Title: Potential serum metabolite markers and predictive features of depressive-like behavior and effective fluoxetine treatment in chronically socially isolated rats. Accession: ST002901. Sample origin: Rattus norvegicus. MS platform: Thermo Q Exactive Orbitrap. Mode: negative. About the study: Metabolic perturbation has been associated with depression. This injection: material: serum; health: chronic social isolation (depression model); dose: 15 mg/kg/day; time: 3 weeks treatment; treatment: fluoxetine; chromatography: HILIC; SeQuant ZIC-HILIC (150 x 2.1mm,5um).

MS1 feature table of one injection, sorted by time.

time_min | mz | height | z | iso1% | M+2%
10.32 | 564.3306 | 4.7e4 | - | - | -
10.32 | 566.3462 | 2.6e4 | - | - | -
10.32 | 203.9373 | 2.4e4 | - | - | -
10.32 | 138.0319 | 2.3e4 | - | - | -
10.32 | 159.8705 | 2.1e4 | - | - | -
10.32 | 802.5624 | 1.5e4 | - | - | -
10.32 | 151.0081 | 1.4e4 | - | - | -
10.32 | 142.0520 | 1.3e4 | - | - | -
10.37 | 187.9426 | 1.8e5 | - | - | -
10.37 | 157.8731 | 1.1e5 | - | - | -
10.37 | 232.9319 | 1.0e5 | 1 | 19 | -
10.37 | 130.0522 | 9.1e4 | - | - | -
10.37 | 83.0255 | 8.0e4 | - | - | -
10.37 | 119.9483 | 4.6e4 | - | - | -
10.37 | 135.9722 | 4.0e4 | - | - | -
10.37 | 178.8814 | 3.2e4 | - | - | -
10.37 | 187.0427 | 1.8e4 | - | - | -
10.37 | 94.9815 | 1.8e4 | - | - | -
10.37 | 390.8704 | 1.7e4 | - | - | -
10.37 | 77.0155 | 1.4e4 | - | - | -
10.37 | 362.8755 | 1.2e4 | - | - | -
10.37 | 115.0162 | 1.1e4 | - | - | -
10.43 | 347.0749 | 8.0e4 | - | - | -
10.43 | 170.8341 | 7.1e4 | - | - | -
10.43 | 168.8373 | 3.9e4 | - | - | -
10.43 | 172.8310 | 3.2e4 | - | - | -
10.43 | 248.9219 | 2.3e4 | - | - | -
10.43 | 138.8614 | 2.1e4 | - | - | -
10.43 | 129.9375 | 2.1e4 | - | - | -
10.43 | 173.0829 | 1.6e4 | - | - | -
10.43 | 80.9172 | 1.2e4 | - | - | -
10.48 | 136.8928 | 3.8e5 | - | - | -
10.48 | 89.0223 | 2.9e5 | - | - | -
10.48 | 86.0002 | 2.7e5 | - | - | -
10.48 | 98.9500 | 1.7e5 | - | - | -
10.48 | 82.9546 | 1.4e5 | - | - | -
10.48 | 157.0127 | 1.3e5 | - | - | -
10.48 | 146.9671 | 1.0e5 | - | - | -
10.48 | 208.9351 | 9.0e4 | - | - | -
10.48 | 233.9300 | 5.5e4 | - | - | -
